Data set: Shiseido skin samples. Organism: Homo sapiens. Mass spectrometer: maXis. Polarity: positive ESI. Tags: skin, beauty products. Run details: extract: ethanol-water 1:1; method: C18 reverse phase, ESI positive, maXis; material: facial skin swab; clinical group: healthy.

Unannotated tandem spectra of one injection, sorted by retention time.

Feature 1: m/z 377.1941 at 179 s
mz|int
120.081|30
191.806|13
236.862|38
256.875|11
271.077|37
283.125|39
294.904|22
296.144|41
308.905|50
325.157|34
329.886|43
340.872|26
341.234|44
350.885|61
361.204|33
366.340|7
375.244|27
377.195|100

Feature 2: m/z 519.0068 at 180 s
mz|int
152.997|32
214.125|25
246.925|26
279.122|32
391.738|24
452.821|25
462.985|24
478.204|26
483.221|23
491.510|41
498.485|100
503.717|31
507.501|49
507.738|26
507.994|26
508.522|30
511.772|31
516.503|56

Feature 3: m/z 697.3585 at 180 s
mz|int
263.159|3
277.080|3
308.999|3
336.815|2
388.143|2
399.014|2
434.808|3
477.457|4
506.819|2
512.736|2
513.161|2
557.407|3
570.934|3
587.801|3
591.958|3
614.781|3
676.387|3
697.362|100

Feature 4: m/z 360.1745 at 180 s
mz|int
137.077|13
173.080|12
183.974|3
199.181|13
217.149|14
261.121|11
267.163|10
272.887|10
278.008|14
280.019|9
284.864|15
297.337|10
306.914|12
313.202|11
347.910|11
349.190|8
360.176|100

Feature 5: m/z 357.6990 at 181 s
mz|int
99.044|16
115.042|26
133.087|37
147.099|19
159.069|17
202.107|40
216.121|100
227.175|42
230.116|24
250.155|29
257.138|17
278.929|22
284.179|23
295.177|20
318.355|17
329.888|37
338.902|48
349.186|24

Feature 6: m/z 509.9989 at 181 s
mz|int
123.112|32
190.956|33
245.102|46
293.963|43
310.929|38
320.254|40
321.927|30
343.116|53
368.876|34
420.831|39
427.274|33
433.961|35
462.970|31
475.800|34
498.494|58
507.498|100
507.560|61
507.986|40

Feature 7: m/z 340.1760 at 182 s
mz|int
102.088|3
107.071|2
144.080|3
145.085|3
148.118|2
192.073|2
197.087|3
251.079|3
263.107|3
272.882|2
318.132|2
320.875|2
321.202|2
329.702|2
336.918|2
337.679|2
338.172|5
340.177|100

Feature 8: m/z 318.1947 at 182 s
mz|int
89.060|65
133.084|100
177.111|51
177.149|16
178.113|13
179.124|17
215.892|17
221.135|26
225.073|21
232.934|18
239.148|19
240.089|31
251.045|16
252.876|16
265.046|15
270.916|21
284.170|17
297.099|26

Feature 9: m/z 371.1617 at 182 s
mz|int
83.051|28
135.117|25
142.092|20
167.077|27
189.035|21
206.883|43
234.174|25
241.102|26
251.095|25
255.063|21
305.043|22
315.878|22
323.133|26
348.161|100
348.664|38
351.089|26
359.879|31
365.146|20

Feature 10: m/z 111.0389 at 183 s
mz|int
87.004|51
88.023|100
97.030|63
100.026|13

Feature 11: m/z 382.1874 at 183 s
mz|int
129.057|9
139.046|10
199.146|7
209.106|8
239.067|6
275.144|6
313.088|11
318.664|8
318.874|10
336.795|11
351.963|8
358.165|10
361.891|10
371.199|9
371.708|8
379.676|9
380.179|9
382.186|100

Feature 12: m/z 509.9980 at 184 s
mz|int
185.159|27
319.929|24
328.859|19
365.020|31
366.195|38
373.884|23
385.917|28
386.903|25
404.487|25
440.366|28
446.849|27
457.464|26
457.816|28
480.824|35
490.002|21
498.484|64
501.001|38
507.498|100

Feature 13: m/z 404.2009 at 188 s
mz|int
133.082|9
164.075|16
175.038|9
193.083|9
208.138|12
233.070|9
247.102|12
251.126|10
253.127|9
292.900|9
303.140|10
305.153|9
316.852|10
380.054|10
393.707|8
395.825|10
402.224|16
404.202|100

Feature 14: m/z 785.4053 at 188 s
mz|int
173.072|10
310.117|10
443.766|9
507.780|13
533.372|8
573.236|9
575.112|8
594.808|10
611.426|10
630.239|8
649.973|10
666.391|11
724.431|11
737.233|8
747.840|8
782.496|14
782.719|14
785.413|100

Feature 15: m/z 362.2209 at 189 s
mz|int
89.060|69
90.065|4
107.075|5
115.075|6
133.086|100
134.089|7
135.090|6
155.100|14
155.119|4
168.111|5
175.092|4
177.112|56
178.112|6
221.136|5
265.159|4
283.171|6
327.202|8
353.215|4

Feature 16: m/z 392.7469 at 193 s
mz|int
89.060|77
107.071|10
133.085|100
144.074|8
166.089|18
177.111|68
199.122|28
210.118|9
217.105|8
221.137|26
239.148|9
276.153|13
283.177|27
309.183|8
327.194|9
353.213|14
362.219|8
384.228|8

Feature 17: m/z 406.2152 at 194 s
mz|int
133.085|7
134.086|2
166.082|2
188.100|4
199.091|2
207.061|2
265.136|2
341.223|2
350.861|3
353.367|2
377.376|2
395.225|2
395.715|3
395.753|2
396.729|3
403.709|9
404.212|2
406.216|100

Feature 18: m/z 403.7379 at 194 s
mz|int
89.056|25
133.086|100
177.111|29
188.104|23
210.112|37
218.107|27
222.145|22
240.115|27
314.881|31
329.093|27
329.193|21
340.809|23
371.726|32
375.209|22
376.213|20
384.733|25
395.228|55
395.725|20

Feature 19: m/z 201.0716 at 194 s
mz|int
112.032|6
156.137|13
158.959|7
183.150|10
184.137|5
195.967|2
201.073|100

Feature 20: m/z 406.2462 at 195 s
mz|int
87.044|5
89.060|70
90.064|3
102.067|6
124.081|4
133.086|100
134.089|12
155.098|7
164.104|6
177.112|67
178.111|3
199.125|4
221.138|12
222.139|3
239.150|4
265.161|5
283.175|11
406.248|3

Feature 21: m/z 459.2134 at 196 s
mz|int
189.043|11
207.055|7
225.059|5
233.069|23
251.079|19
262.130|4
277.099|17
321.119|5
392.185|6
414.201|8
425.223|24
425.726|11
426.213|5
428.232|6
428.747|5
436.212|100
436.715|36
437.218|16

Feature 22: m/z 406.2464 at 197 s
mz|int
87.044|24
89.064|51
131.069|13
132.988|10
133.086|100
155.102|13
164.101|36
177.111|51
199.125|24
220.145|12
246.955|10
283.177|14
287.050|12
319.071|11
327.224|18
338.896|11
370.887|10
386.896|13

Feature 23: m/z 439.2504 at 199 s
mz|int
89.059|75
90.063|7
102.067|6
133.086|100
134.089|7
144.077|17
166.091|16
175.096|9
177.112|57
188.105|16
210.119|7
221.137|18
232.126|15
239.150|8
254.145|7
283.173|16
428.265|7
439.249|7

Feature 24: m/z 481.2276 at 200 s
mz|int
89.059|35
189.046|34
194.067|36
222.145|38
259.096|35
294.976|37
295.104|34
296.351|79
351.028|35
362.197|42
410.849|37
444.775|36
447.877|48
450.749|34
451.431|35
458.218|100
458.716|61
473.263|42

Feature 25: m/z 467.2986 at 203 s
mz|int
89.061|35
133.085|26
177.112|100
188.098|25
223.155|14
234.868|16
265.156|28
359.866|23
363.075|14
368.875|14
374.822|22
446.865|20
447.235|25
447.853|25
449.871|18
461.264|52
461.763|15
464.875|16

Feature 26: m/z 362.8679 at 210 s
mz|int
89.063|92
102.067|35
133.086|100
152.057|33
177.114|81
196.083|97
205.040|38
218.098|62
233.071|70
243.161|29
251.073|44
262.127|50
266.891|30
277.092|36
279.113|30
292.093|34
321.137|52
359.183|31

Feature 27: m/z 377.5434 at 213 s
mz|int
80.054|9
84.044|5
89.060|62
97.072|5
102.067|11
124.081|9
133.085|100
134.092|15
177.112|59
178.117|5
199.124|9
221.137|12
283.175|21
292.863|6
309.695|5
327.199|13
371.229|9
372.390|5

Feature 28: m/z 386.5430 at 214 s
mz|int
89.061|100
133.085|48
152.057|11
174.077|16
177.109|31
181.048|12
210.902|10
218.101|13
221.139|22
231.052|12
255.885|12
256.892|14
274.896|12
277.098|15
300.896|17
327.198|21
336.662|17
365.371|14

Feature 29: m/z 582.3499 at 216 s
mz|int
89.060|32
107.072|7
117.093|10
133.085|100
134.089|9
177.111|77
178.114|7
199.123|9
221.141|21
263.148|11
283.909|7
287.196|8
327.200|24
360.375|7
397.236|6
408.853|6
529.320|7
546.519|8

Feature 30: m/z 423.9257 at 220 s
mz|int
89.059|37
102.066|10
107.071|8
113.060|7
131.070|8
133.086|100
134.089|10
146.093|11
164.102|11
175.098|12
177.112|53
179.118|8
188.102|10
199.125|8
221.136|30
283.172|15
327.196|12
415.254|8

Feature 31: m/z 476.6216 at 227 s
mz|int
80.052|38
89.059|50
117.090|31
123.132|33
133.085|77
177.110|100
178.109|48
221.139|66
222.140|33
261.150|31
283.181|65
288.932|38
310.979|36
335.819|34
388.900|32
444.004|36
450.911|39
464.920|51

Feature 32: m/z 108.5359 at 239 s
mz|int
89.507|89
89.953|18
97.512|51
98.513|100
99.512|18

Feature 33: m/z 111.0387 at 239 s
mz|int
74.977|43
87.004|43
88.027|77
90.005|51
91.858|7
92.122|8
97.028|100

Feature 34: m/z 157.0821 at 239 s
mz|int
119.957|17
120.975|11
121.100|9
133.021|16
134.983|19
138.993|15
157.082|100

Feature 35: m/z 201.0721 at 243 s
mz|int
171.084|17
180.095|16
184.968|8
201.074|100

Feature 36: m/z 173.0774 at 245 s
mz|int
130.038|7
149.939|22
154.963|14
173.077|100

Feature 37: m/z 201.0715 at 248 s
mz|int
97.099|9
99.044|8
103.040|11
160.963|7
177.109|2
185.974|3
199.063|12
201.073|100

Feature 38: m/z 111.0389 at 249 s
mz|int
86.999|51
88.023|98
91.023|34
96.010|50
97.028|100
109.039|29

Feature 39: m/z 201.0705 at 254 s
mz|int
79.896|2
142.098|6
153.957|7
157.144|11
163.961|4
166.958|8
176.961|8
177.977|9
201.073|100

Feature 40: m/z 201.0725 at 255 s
mz|int
121.101|12
147.990|9
158.972|6
159.970|18
162.007|6
163.980|16
183.147|37
190.004|15
193.972|8
201.071|100

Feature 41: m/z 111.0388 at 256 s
mz|int
88.023|100
90.352|8
90.526|26
98.510|20
99.016|46
99.530|33
102.749|4
108.534|27

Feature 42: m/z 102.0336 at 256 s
mz|int
81.698|10
84.969|17
84.983|13
88.024|100
99.530|75

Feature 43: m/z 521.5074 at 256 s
mz|int
89.060|30
133.088|29
147.103|24
189.041|15
207.044|15
251.079|26
351.362|15
386.465|18
445.841|16
449.333|16
451.507|22
468.353|20
481.508|19
488.531|19
498.481|22
498.990|25
507.499|100
510.005|38

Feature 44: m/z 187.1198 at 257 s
mz|int
132.901|8
187.121|100

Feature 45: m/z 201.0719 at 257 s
mz|int
117.126|5
166.954|11
176.979|11
183.014|6
185.097|4
191.935|11
194.912|15
201.073|100

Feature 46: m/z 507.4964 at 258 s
mz|int
89.053|29
133.087|83
177.113|19
233.082|21
255.873|21
259.862|24
277.101|27
339.979|39
379.196|24
395.488|26
433.939|26
451.503|32
455.492|25
485.276|24
498.492|94
504.296|25
505.294|20
507.500|100

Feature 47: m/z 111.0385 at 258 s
mz|int
79.020|61
88.022|64
92.959|52
96.006|76
97.030|82
99.011|100
100.035|31
105.118|48

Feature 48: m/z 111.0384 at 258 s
mz|int
81.938|19
87.001|27
88.021|57
91.026|20
92.941|21
97.029|100
99.016|34
99.869|3
100.888|12

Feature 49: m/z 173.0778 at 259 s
mz|int
172.568|6
173.078|100

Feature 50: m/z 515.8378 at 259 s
mz|int
89.058|55
101.057|15
103.073|17
117.092|29
133.086|100
147.103|39
177.112|17
222.802|25
239.134|15
371.220|20
430.845|17
494.822|16
498.484|46
499.001|18
507.492|25
508.000|22
511.504|18
514.288|16

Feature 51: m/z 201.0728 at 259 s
mz|int
95.084|10
159.968|9
181.996|7
184.966|7
187.960|7
201.071|100

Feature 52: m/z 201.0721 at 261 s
mz|int
131.001|10
160.968|9
176.987|10
178.975|12
201.073|100

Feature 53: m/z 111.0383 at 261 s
mz|int
91.002|22
97.027|65
97.055|87
99.014|71
100.034|83
108.019|100

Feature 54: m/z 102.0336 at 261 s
mz|int
84.961|54
85.065|25
88.025|100
97.026|38

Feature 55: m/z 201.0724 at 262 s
mz|int
122.138|4
176.977|16
194.992|17
201.073|100

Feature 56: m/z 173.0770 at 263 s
mz|int
122.942|5
156.958|18
156.977|14
173.079|100

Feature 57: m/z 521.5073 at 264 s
mz|int
89.060|42
133.087|50
146.089|19
150.969|18
177.119|20
218.098|14
221.137|15
221.199|15
233.783|19
251.984|16
275.926|13
454.934|16
478.975|15
479.807|15
498.493|37
507.503|100
508.004|26
511.028|18

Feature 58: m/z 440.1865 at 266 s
mz|int
162.990|16
214.987|16
233.000|25
235.171|12
269.018|16
272.864|14
275.004|13
277.020|16
293.020|10
306.840|13
349.008|12
367.021|12
427.225|12
431.185|43
431.259|11
431.813|11
437.827|10
440.188|100

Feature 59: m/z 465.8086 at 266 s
mz|int
103.074|85
124.121|31
133.084|80
158.092|45
161.117|60
169.081|36
177.116|30
202.116|33
209.124|37
224.145|37
231.138|33
350.871|38
389.905|31
392.806|30
396.856|39
432.848|32
463.258|100
464.263|45

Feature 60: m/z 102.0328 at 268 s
mz|int
84.960|100
88.020|21
90.526|28
92.272|22
97.532|28
99.529|39

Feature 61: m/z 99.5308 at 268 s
mz|int
81.008|23
81.522|60
82.365|22
87.182|14
88.022|100
88.193|15
90.524|48
97.029|54
97.376|11
99.530|79

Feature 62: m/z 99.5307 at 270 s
mz|int
79.018|100
80.995|59
84.887|22
87.004|25
88.023|25
88.116|4
90.902|5

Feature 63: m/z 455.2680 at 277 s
mz|int
89.053|14
103.074|27
117.091|21
133.086|9
143.106|11
147.105|23
226.111|12
282.832|11
306.093|12
327.311|14
371.843|12
421.179|10
452.167|11
452.259|12
452.759|23
452.802|15
453.262|13
455.272|100

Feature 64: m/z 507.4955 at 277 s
mz|int
99.081|35
103.074|80
133.087|32
147.101|67
177.116|38
185.955|26
205.143|27
207.096|35
223.154|30
305.176|27
330.960|25
339.940|28
353.897|30
424.498|27
458.336|26
478.364|31
498.500|44
507.498|100

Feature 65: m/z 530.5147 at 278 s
mz|int
103.072|100
133.086|78
135.175|44
147.102|83
177.112|67
205.140|42
300.172|59
343.293|42
362.825|44
376.810|41
475.313|42
475.494|40
491.269|40
498.475|53
498.514|53
508.004|52
519.995|41
528.479|46

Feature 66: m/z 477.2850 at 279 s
mz|int
101.061|10
147.098|21
177.108|9
209.152|11
223.931|11
235.150|8
253.149|16
281.188|8
371.103|8
391.896|9
393.453|12
431.262|11
431.843|9
445.815|9
474.277|21
474.771|21
475.272|9
477.285|100

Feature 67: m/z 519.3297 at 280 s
mz|int
89.058|13
103.075|82
117.087|31
133.088|47
147.100|42
158.090|13
161.116|35
177.107|17
275.171|12
289.166|12
317.191|14
381.244|12
498.501|36
507.498|100
508.000|15
516.500|14
516.533|12
519.324|59

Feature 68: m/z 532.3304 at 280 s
mz|int
89.064|22
103.075|100
117.092|39
118.094|20
131.112|17
133.085|43
146.090|13
147.103|33
159.084|15
165.095|14
177.117|32
199.096|19
203.114|15
237.135|16
242.156|16
386.470|15
404.481|14
418.341|15

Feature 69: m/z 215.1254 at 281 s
mz|int
105.057|100
123.065|16
162.923|3
190.981|11
202.118|14
215.125|9

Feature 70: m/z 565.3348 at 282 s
mz|int
102.065|4
103.075|19
117.093|13
131.094|6
147.103|5
161.119|4
177.110|4
191.125|9
232.112|4
233.099|4
239.136|4
276.169|5
327.201|4
523.319|5
562.347|5
562.853|15
563.357|20
565.339|100

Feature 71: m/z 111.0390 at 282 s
mz|int
74.977|9
79.018|87
87.004|57
88.024|100
90.901|9
97.030|71
99.013|83
100.030|72
102.035|56

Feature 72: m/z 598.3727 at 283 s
mz|int
102.067|23
103.075|51
117.089|31
133.084|100
134.086|24
147.099|35
148.106|22
161.117|58
177.111|86
191.127|40
222.140|28
247.928|24
287.698|27
351.244|23
359.096|25
543.790|26
595.835|39
596.321|33

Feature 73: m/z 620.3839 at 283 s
mz|int
87.045|12
89.063|15
103.076|84
105.082|12
117.090|100
133.084|23
147.101|88
175.090|13
177.113|39
186.104|12
191.126|24
205.135|21
250.171|13
273.152|13
370.224|13
439.328|12
522.747|13
546.914|12

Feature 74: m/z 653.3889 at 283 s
mz|int
103.059|5
103.076|16
117.097|13
133.083|13
134.071|5
151.085|5
221.138|9
241.127|5
319.198|7
386.253|5
404.219|5
426.303|5
427.836|5
597.763|5
650.382|14
650.916|23
651.411|15
653.389|100
